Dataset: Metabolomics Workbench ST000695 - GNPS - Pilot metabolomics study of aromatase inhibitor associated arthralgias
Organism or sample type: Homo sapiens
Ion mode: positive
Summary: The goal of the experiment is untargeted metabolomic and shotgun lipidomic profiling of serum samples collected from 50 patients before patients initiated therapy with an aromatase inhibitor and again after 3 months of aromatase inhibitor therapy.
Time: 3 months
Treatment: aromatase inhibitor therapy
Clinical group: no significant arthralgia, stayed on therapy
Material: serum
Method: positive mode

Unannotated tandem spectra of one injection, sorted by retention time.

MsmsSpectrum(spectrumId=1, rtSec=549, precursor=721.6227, mz_values=[59.063, 184.073, 195.038, 268.299, 365.318, 369.356, 370.355, 423.382, 424.392, 451.229, 579.535, 580.535, 604.630, 622.648, 634.666, 652.646, 658.648, 661.524, 676.664, 686.487, 686.599, 686.625, 703.476, 703.670, 704.464, 704.730, 719.288, 721.623], intensity_values=[11, 2, 1, 1, 2, 1, 1, 1, 1, 1, 1, 11, 2, 5, 1, 1, 1, 1, 2, 1, 1, 3, 1, 1, 1, 1, 1, 100])

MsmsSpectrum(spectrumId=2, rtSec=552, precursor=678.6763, mz_values=[264.270, 266.280, 278.285, 296.294, 368.391, 369.354, 642.650, 660.660, 661.543, 661.562, 661.659, 678.674], intensity_values=[6, 3, 29, 7, 4, 16, 11, 100, 3, 2, 2, 65])

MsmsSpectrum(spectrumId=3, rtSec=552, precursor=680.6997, mz_values=[59.063, 147.116, 278.287, 367.334, 369.351, 383.147, 439.200, 495.263, 551.324, 551.352, 607.391, 645.565, 662.577, 662.657, 662.690, 663.451, 663.568, 678.621, 680.703], intensity_values=[7, 2, 3, 12, 39, 4, 7, 28, 23, 3, 40, 12, 3, 10, 6, 100, 3, 2, 48])

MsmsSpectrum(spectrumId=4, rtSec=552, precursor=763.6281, mz_values=[59.063, 184.072, 185.077, 195.039, 264.268, 278.281, 282.275, 447.360, 628.634, 646.648, 664.654, 703.616, 761.167, 761.248], intensity_values=[22, 100, 22, 13, 17, 6, 11, 8, 9, 97, 32, 7, 6, 5])

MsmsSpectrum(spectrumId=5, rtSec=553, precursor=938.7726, mz_values=[184.073, 311.233, 575.501, 576.502, 577.514, 591.501, 592.512, 593.499, 599.507, 601.515, 603.527, 621.486, 623.490, 623.509, 647.496, 651.532, 744.595, 878.700, 880.706, 903.738, 921.697, 921.743, 938.771], intensity_values=[4, 2, 12, 3, 8, 3, 4, 2, 2, 25, 7, 8, 3, 7, 7, 2, 2, 2, 42, 81, 2, 2, 100])

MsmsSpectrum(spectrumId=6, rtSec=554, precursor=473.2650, mz_values=[59.064, 116.967, 134.978, 195.035, 199.056, 200.060, 237.083, 267.132, 279.096, 293.004, 377.203, 473.262], intensity_values=[25, 9, 2, 45, 1, 2, 33, 2, 11, 2, 3, 100])

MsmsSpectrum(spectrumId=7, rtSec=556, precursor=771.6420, mz_values=[59.061, 114.092, 184.073, 195.033, 352.220, 360.358, 370.223, 431.274, 431.290, 577.549, 611.875, 611.908, 640.606, 640.630, 640.653, 706.463, 711.554, 711.588, 729.563, 736.680, 753.530, 753.566, 754.553, 771.643], intensity_values=[10, 13, 21, 10, 32, 18, 21, 19, 26, 19, 8, 5, 12, 19, 24, 10, 94, 8, 15, 5, 5, 35, 13, 100])

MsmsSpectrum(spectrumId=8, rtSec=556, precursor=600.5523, mz_values=[67.056, 81.071, 101.062, 109.098, 113.058, 129.052, 129.075, 131.069, 133.098, 190.189, 239.236, 257.249, 348.183, 383.307, 404.244, 410.418, 411.378, 411.392, 425.387, 439.382, 565.414, 565.503, 583.399], intensity_values=[3, 7, 38, 6, 10, 30, 15, 9, 9, 10, 22, 12, 21, 28, 17, 34, 17, 11, 4, 16, 18, 27, 100])

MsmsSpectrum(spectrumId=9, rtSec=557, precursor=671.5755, mz_values=[121.105, 135.119, 147.114, 161.133, 189.168, 203.175, 219.213, 229.192, 233.227, 243.211, 303.232, 367.345, 369.351, 370.355, 477.205, 636.590, 636.620, 671.576], intensity_values=[4, 4, 4, 4, 4, 2, 5, 2, 4, 3, 4, 2, 100, 5, 2, 10, 4, 82])

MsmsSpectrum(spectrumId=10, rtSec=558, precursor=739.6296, mz_values=[59.062, 80.952, 326.232, 441.370, 465.368, 522.537, 545.241, 678.329, 680.619, 681.603, 704.577, 721.685, 739.621], intensity_values=[11, 5, 5, 8, 2, 2, 8, 7, 75, 12, 2, 10, 100])

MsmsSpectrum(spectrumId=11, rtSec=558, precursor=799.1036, mz_values=[184.073, 217.018, 264.266, 393.037, 411.045, 518.487, 587.061, 605.074, 780.713, 799.101], intensity_values=[2, 57, 2, 4, 100, 2, 4, 28, 8, 20])

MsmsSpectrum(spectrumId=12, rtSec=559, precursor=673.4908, mz_values=[358.338, 370.350, 371.371, 479.317, 638.615, 639.624], intensity_values=[17, 4, 3, 4, 100, 2])
